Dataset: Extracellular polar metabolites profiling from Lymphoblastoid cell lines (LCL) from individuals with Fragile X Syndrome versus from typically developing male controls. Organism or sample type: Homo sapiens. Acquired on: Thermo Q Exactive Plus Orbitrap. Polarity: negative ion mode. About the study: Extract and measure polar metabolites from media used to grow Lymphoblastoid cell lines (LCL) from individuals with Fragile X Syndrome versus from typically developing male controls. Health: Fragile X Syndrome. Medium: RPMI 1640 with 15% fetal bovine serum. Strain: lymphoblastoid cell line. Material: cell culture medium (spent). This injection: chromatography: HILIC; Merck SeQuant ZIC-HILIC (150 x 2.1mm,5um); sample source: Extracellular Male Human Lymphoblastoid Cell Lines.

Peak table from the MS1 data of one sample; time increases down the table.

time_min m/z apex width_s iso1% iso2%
7.50 240.871 6.1e4 12 - -
7.50 258.921 6.1e4 16 - -
7.50 252.838 5.8e4 6 - -
7.50 346.879 5.7e4 13 - -
7.50 377.086 5.2e4 17 - -
7.50 314.748 4.3e4 13 - -
7.50 312.751 4.2e4 13 - -
7.53 97.003 3.7e5 14 - -
7.53 107.024 1.6e5 12 - -
7.53 100.925 1.5e5 10 - -
7.53 184.858 1.2e5 19 - -
7.53 198.954 1.1e5 12 - -
7.53 172.957 1.1e5 17 - -
7.53 216.089 1.0e5 6 - -
7.53 233.924 9.9e4 16 - -
7.53 173.046 9.7e4 6 - -
7.53 140.009 9.5e4 13 - -
7.53 362.027 8.0e4 13 - -
7.53 158.033 7.9e4 16 - -
7.53 209.934 7.3e4 13 - -
7.53 184.062 6.7e4 6 - -
7.53 162.893 5.5e4 10 - -
7.53 238.870 5.1e4 13 - -
7.53 259.119 4.9e4 17 - -
7.53 270.899 4.2e4 13 - -
7.55 112.998 4.2e5 12 - -
7.55 176.858 3.7e5 20 - -
7.55 182.861 3.5e5 19 - -
7.55 363.023 3.1e5 13 - -
7.55 179.859 3.1e5 19 - -
7.55 246.057 2.5e5 13 - -
7.55 370.140 2.0e5 11 - -
7.55 180.855 1.8e5 17 - -
7.55 181.856 1.5e5 13 - -
7.55 287.912 1.0e5 13 - -
7.55 292.892 9.0e4 10 - -
7.55 270.798 8.6e4 16 - -
7.55 150.888 8.3e4 23 - -
7.55 348.927 7.6e4 16 - -
7.55 139.014 7.1e4 17 - -
7.55 313.041 7.0e4 16 - -
7.55 266.039 4.4e4 13 - -
7.55 212.057 4.2e4 9 - -
7.55 248.054 6.2e4 20 - -
7.55 441.001 5.5e4 14 - -
7.57 288.909 2.3e5 14 - -
7.57 145.061 1.7e5 12 - -
7.57 267.035 1.7e5 13 - -
7.57 150.886 1.3e5 22 - -
7.57 268.801 1.3e5 14 - -
7.57 364.889 9.5e4 13 38 80
7.57 230.061 8.1e4 14 - -
7.57 144.991 7.6e4 13 - -
7.57 288.877 6.4e4 10 - -
7.57 146.865 6.0e4 7 - -
7.57 77.968 5.8e4 7 - -
7.57 173.828 5.2e4 7 - -
7.57 336.899 5.2e4 4 - -
7.57 244.067 5.0e4 7 - -
7.60 246.047 1.7e5 13 - -
7.60 116.034 1.7e5 23 - -
7.60 88.003 1.7e5 20 - -
7.60 206.071 1.6e5 14 - -
7.60 152.883 1.2e5 17 - -
7.60 116.003 9.1e4 12 - -
7.60 118.000 7.2e4 14 - -
7.60 128.009 6.8e4 16 - -
7.60 249.024 5.1e4 13 - -
7.60 258.837 5.0e4 17 - -
7.60 254.836 4.6e4 10 - -
7.60 237.871 4.5e4 13 - -
7.60 310.902 8.7e4 13 - -
7.60 370.869 5.9e4 13 24 19
7.60 474.115 4.2e4 13 - -
7.62 209.066 3.4e5 16 - -
7.62 157.907 2.6e5 17 - -
7.62 219.052 2.3e5 16 - -
7.62 228.064 2.1e5 16 - -
7.62 138.030 1.1e5 14 - -
7.62 112.014 9.9e4 14 - -
7.62 266.804 9.9e4 9 - -
7.62 330.919 9.8e4 13 - -
7.62 118.898 9.3e4 13 - -
7.62 272.884 8.2e4 17 - -
7.62 346.891 7.8e4 16 - -
7.62 475.111 7.6e4 13 - -
7.62 159.905 7.3e4 14 - -
7.62 234.921 7.1e4 12 - -
7.62 230.067 6.6e4 10 - -
7.62 280.104 5.1e4 13 - -
7.62 364.023 4.3e4 13 - -
7.62 239.115 4.1e4 14 - -
7.63 372.140 1.2e5 11 30 -
7.63 284.126 9.1e4 9 - -
7.63 399.132 6.6e4 12 10 -
7.65 155.910 3.7e5 17 - -
7.65 170.828 2.6e5 20 - -
7.65 169.830 2.3e5 20 - -
7.65 204.800 2.1e5 22 - -
7.65 170.832 1.4e5 24 - -
7.65 158.081 1.3e5 19 - -
7.65 142.050 9.9e4 54 - -
7.65 148.859 9.3e4 13 - -
7.65 134.843 7.7e4 14 - -
7.65 279.090 6.9e4 13 - -
7.65 205.072 6.1e4 9 - -
7.65 151.025 6.1e4 7 - -
7.65 172.829 5.9e4 6 - -
7.65 108.899 5.8e4 13 - -
7.65 320.009 5.7e4 4 - -
7.65 233.803 5.0e4 5 - -
7.65 255.837 4.5e4 16 - -
7.65 306.951 4.3e4 14 - -
7.65 338.930 2.9e5 14 5 91
7.67 342.927 3.6e5 14 - -
7.67 341.929 3.1e5 15 - -
7.67 343.928 2.2e5 14 - -
7.67 171.831 1.4e5 7 - -
7.67 346.930 1.4e5 14 7 -
7.67 239.077 1.4e5 7 - -
7.67 233.799 1.3e5 4 - -
7.67 308.952 8.4e4 13 - -
7.67 234.798 8.3e4 7 - -
7.67 263.089 7.0e4 6 - -
7.67 345.925 6.6e4 14 - -
7.67 260.114 6.6e4 8 - -
7.67 305.952 5.4e4 14 - -
7.67 302.953 4.9e4 14 - -
7.67 230.801 1.9e5 7 - -
7.67 236.804 8.6e4 7 - -
7.67 471.955 5.4e4 6 - -
7.69 134.889 2.6e5 6 - -
7.69 156.865 1.7e5 9 - -
7.69 169.834 1.6e5 9 - -
7.69 97.057 6.4e4 16 - -
7.69 342.912 5.9e4 6 - -
7.69 235.800 5.7e4 6 - -
7.69 340.912 4.8e4 6 - -
7.72 195.810 3.9e5 10 - -
7.72 134.899 2.9e5 6 - -
7.72 134.888 2.8e5 23 - -
7.72 154.868 2.4e5 10 - -
7.72 199.804 2.2e5 10 - -
7.72 157.862 2.0e5 7 - -
7.72 151.873 1.1e5 7 - -
7.72 134.902 9.9e4 9 - -
7.72 140.046 9.8e4 6 - -
7.72 134.944 8.9e4 7 - -
7.72 193.072 8.0e4 23 - -
7.72 103.039 7.8e4 9 - -
7.72 213.879 7.4e4 6 - -
7.72 162.892 6.0e4 34 - -
7.72 127.872 5.5e4 6 - -
7.72 244.985 4.4e4 6 - -
7.72 226.084 4.4e4 4 - -
7.72 230.986 4.3e4 34 - -
7.74 136.050 4.2e5 13 - -
7.74 119.024 1.7e5 23 - -
7.74 200.094 1.4e5 24 - -
7.74 174.066 1.4e5 23 - -
7.74 131.090 1.1e5 32 - -
7.74 146.054 1.1e5 16 - -
7.74 158.071 9.8e4 23 - -
7.74 211.073 8.9e4 24 - -
7.74 199.073 8.8e4 27 - -
7.74 119.946 8.8e4 7 - -
7.74 191.093 8.6e4 27 - -
7.74 144.066 8.5e4 39 - -
7.74 132.019 8.2e4 24 - -
7.74 203.053 7.2e4 6 - -
7.74 135.066 6.2e4 9 - -
7.74 128.071 6.1e4 9 - -
7.74 144.019 5.2e4 6 - -
7.74 158.054 5.0e4 9 - -
7.74 239.030 4.8e4 6 - -
7.74 259.095 4.6e4 4 - -
7.74 235.074 4.1e4 4 - -
7.75 255.822 5.3e4 6 - -
7.77 90.932 2.4e5 40 - -
7.77 280.997 1.3e5 9 8 -
7.77 187.097 1.2e5 82 - -
7.77 178.050 1.1e5 53 - -
7.77 298.070 9.5e4 9 7 41
7.77 306.994 5.6e4 8 - -
7.77 257.819 5.0e4 4 - -
7.77 111.044 4.4e4 9 - -
7.79 92.928 8.8e4 22 - -
7.79 90.922 8.2e4 30 - -
7.79 185.118 5.2e4 13 - -
7.79 143.915 4.8e4 9 - -
7.79 272.063 4.5e4 7 - -
7.81 137.035 2.3e5 77 - -
7.81 368.125 2.1e5 10 - -
7.81 138.066 1.8e5 26 - -
7.81 152.045 1.5e5 26 - -
7.81 161.082 1.2e5 29 - -
7.81 138.030 1.1e5 40 - -
7.81 146.965 1.1e5 22 - -
7.81 178.061 9.8e4 26 - -
7.81 100.984 9.0e4 36 - -
7.81 176.046 8.0e4 14 - -
7.81 293.011 7.9e4 13 - -
7.81 138.019 6.2e4 29 - -
7.81 94.040 6.0e4 14 - -
7.81 246.922 5.8e4 9 - -
7.81 218.104 5.3e4 10 - -
7.81 176.009 5.0e4 6 - -
7.81 300.130 4.8e4 7 - -
7.81 325.089 4.7e4 6 - -
7.82 302.073 9.7e4 10 - -
7.82 397.116 6.5e4 24 17 -
7.84 218.033 1.8e5 29 - -
7.84 74.992 1.0e5 29 - -
7.84 203.103 6.4e4 7 - -
7.84 260.980 5.8e4 8 - -
7.84 149.035 4.9e4 13 - -
7.84 92.032 4.5e4 6 - -
7.86 185.082 1.4e5 32 - -
7.86 203.028 9.5e4 13 - -
7.86 135.970 8.8e4 36 - -
7.86 141.017 7.7e4 16 - -
7.86 147.040 7.2e4 10 - -
7.86 153.016 5.4e4 11 - -
7.87 259.091 1.4e5 9 - -
7.89 150.066 3.8e5 24 - -
7.89 123.055 3.8e5 39 - -
7.89 107.043 3.3e5 24 - -
7.89 147.067 3.3e5 30 - -
7.89 124.050 3.3e5 49 - -
7.89 121.040 2.9e5 24 - -
7.89 144.056 2.8e5 19 - -
7.89 198.078 2.7e5 26 - -
7.89 160.051 2.6e5 22 - -
7.89 149.046 2.5e5 17 - -
7.89 146.035 2.5e5 24 - -
7.89 173.082 2.4e5 17 - -
7.89 146.071 2.3e5 23 - -
7.89 201.077 2.2e5 16 - -
7.89 216.089 2.2e5 19 - -
7.89 210.078 1.8e5 20 - -
7.89 190.073 1.8e5 27 - -
7.89 116.024 1.8e5 24 - -
7.89 183.067 1.8e5 26 - -
7.89 214.073 1.8e5 26 - -
7.89 123.019 1.6e5 23 - -
7.89 158.046 1.6e5 26 - -
7.89 108.038 1.6e5 24 - -
7.89 150.030 1.5e5 23 - -
7.89 135.055 1.5e5 24 - -
7.89 212.094 1.4e5 16 - -
7.89 188.057 1.3e5 23 - -
7.89 166.061 1.3e5 27 - -
7.89 155.035 1.3e5 17 - -
7.89 160.062 1.3e5 24 - -
7.89 139.050 1.3e5 16 - -
7.89 196.062 1.2e5 23 - -
7.89 156.056 1.2e5 23 - -
7.89 255.100 1.1e5 7 - -
7.89 89.013 1.1e5 17 - -
7.89 203.093 1.1e5 22 - -
7.89 204.088 1.0e5 17 - -
7.89 188.093 1.0e5 7 - -
7.89 200.057 1.0e5 24 - -
7.89 165.077 1.0e5 13 - -
7.89 199.062 1.0e5 9 - -
7.89 158.035 9.9e4 23 - -
7.89 151.061 9.1e4 6 - -
7.89 176.082 9.0e4 16 - -
7.89 185.046 8.7e4 19 - -
7.89 115.014 8.3e4 7 - -
7.89 162.030 8.3e4 16 - -
7.89 213.078 8.2e4 32 - -
7.89 192.911 8.1e4 20 - -
7.89 172.051 7.7e4 16 - -
7.89 203.057 7.5e4 13 - -
7.89 200.053 7.5e4 7 - -
7.89 180.077 7.0e4 7 - -
7.89 170.046 6.9e4 14 - -
7.89 117.045 6.8e4 9 - -
7.89 98.035 6.8e4 7 - -
7.89 264.100 6.5e4 3 - -
7.89 108.044 6.3e4 17 - -
7.89 246.099 5.3e4 4 - -
7.89 140.071 5.2e4 6 - -
7.89 110.975 5.2e4 9 - -
7.89 266.116 5.2e4 13 - -
7.89 207.088 5.1e4 9 - -
7.89 222.078 5.1e4 6 - -
7.89 276.100 4.5e4 6 - -
7.91 194.049 1.4e5 13 - -
7.91 96.055 1.1e5 29 - -
7.91 137.046 5.5e4 10 - -
7.91 95.060 4.8e4 13 - -
7.91 141.066 4.8e4 6 - -
7.91 296.966 4.5e4 24 - -
7.93 94.003 1.3e5 17 - -
7.93 212.053 1.3e5 17 - -
7.93 135.044 1.1e5 41 - -
7.93 427.126 1.1e5 24 - -
7.93 306.100 9.3e4 11 - -
7.93 72.008 7.2e4 24 - -
7.93 356.959 5.1e4 27 - -
7.93 258.982 4.5e4 13 - -
7.93 115.050 4.4e4 14 - -
7.96 114.933 3.3e5 31 - -
7.96 194.045 2.8e5 13 - -
7.96 353.090 1.9e5 13 12 -
7.96 271.091 1.4e5 7 - -
7.96 139.983 1.3e5 16 - -
7.96 184.960 5.6e4 6 - -
7.96 158.126 5.3e4 14 - -
7.96 94.037 4.5e4 6 - -
7.98 237.124 3.8e5 50 - -
7.98 129.018 1.6e5 36 - -
7.98 486.001 9.0e4 23 - -
7.98 91.930 7.4e4 17 - -
7.98 150.055 7.1e4 10 - -
7.98 271.102 4.8e4 9 - -
8.01 283.030 2.8e5 20 - -
8.01 217.119 1.2e5 11 - -
8.01 105.018 6.7e4 45 - -
8.01 205.052 5.4e4 6 - -
8.01 117.055 4.7e4 13 - -
8.01 230.013 4.6e4 10 - -
8.01 317.025 1.4e5 13 11 -
8.01 463.094 7.0e4 17 - -
8.01 229.976 5.0e4 12 - -
8.03 311.118 3.8e5 10 - -
8.03 283.102 1.7e5 9 - -
8.03 283.091 1.5e5 9 - -
8.03 151.983 1.3e5 16 - -
8.03 141.018 1.1e5 11 - -
8.03 300.040 9.9e4 34 - -
8.03 176.038 9.3e4 16 - -
8.03 282.034 7.1e4 21 - -
8.03 114.030 6.7e4 13 - -
8.03 196.903 6.4e4 20 - -
8.03 110.999 6.0e4 27 - -
8.03 224.053 6.0e4 13 - -
8.03 134.896 5.9e4 9 - -
8.03 349.162 5.5e4 13 - -
8.03 109.076 4.8e4 19 - -
8.03 231.088 4.7e4 6 - -
8.03 534.554 4.7e4 4 - -
8.03 164.071 4.6e4 7 - -
8.03 185.117 4.1e4 6 - -
8.03 484.000 1.3e5 23 - -
8.03 481.001 1.1e5 24 - -
8.03 247.059 7.0e4 12 - -
8.05 93.008 2.7e5 36 - -
8.05 307.115 2.1e5 21 15 -
8.05 213.089 1.7e5 30 - -
8.05 239.140 1.3e5 41 - -
8.05 365.090 1.0e5 17 - -
8.05 93.045 9.2e4 13 - -
8.05 169.051 8.2e4 10 - -
8.05 176.057 7.2e4 23 - -
8.05 158.081 6.8e4 9 - -
8.05 401.076 6.6e4 14 - -
8.05 238.128 6.3e4 30 - -
8.05 126.055 6.2e4 27 - -
8.05 387.165 6.0e4 9 - -
8.05 341.040 5.6e4 11 - -
8.05 268.104 5.5e4 7 - -
8.05 142.040 5.3e4 10 - -
8.05 387.153 5.1e4 14 - -
8.05 148.062 5.1e4 6 - -
8.06 487.000 1.9e5 22 16 49
8.06 380.137 4.5e4 21 - -
8.08 211.082 4.1e5 13 - -
8.08 119.034 3.8e5 21 - -
8.08 162.076 2.2e5 13 - -
8.08 220.101 2.1e5 19 - -
8.08 546.173 2.0e5 16 - -
8.08 283.114 1.5e5 8 - -
8.08 261.979 1.5e5 21 - -
8.08 197.021 1.2e5 11 - -
8.08 228.990 1.1e5 15 - -
8.08 359.120 1.1e5 20 - -
8.08 169.097 1.0e5 27 - -
8.08 229.988 9.4e4 18 - -
8.08 334.126 7.0e4 11 - -
8.08 482.999 6.9e4 24 - -
8.08 417.188 6.8e4 23 - -
8.08 385.116 6.0e4 21 - -
8.08 307.084 5.9e4 23 - -
8.08 534.220 5.8e4 10 - -
8.08 221.067 4.3e4 14 - -
8.08 361.008 1.4e5 30 - -
8.08 312.120 6.7e4 10 - -
8.10 100.932 2.3e5 14 - -
8.10 118.926 1.9e5 33 - -
8.10 97.028 1.7e5 34 - -
8.10 484.999 1.5e5 20 - -
8.10 424.032 1.3e5 14 24 -
8.10 256.096 1.2e5 14 - -
8.10 89.020 1.2e5 20 - -
8.10 298.102 1.1e5 6 - -
8.10 398.135 1.1e5 11 - -
8.10 265.148 9.5e4 39 13 -
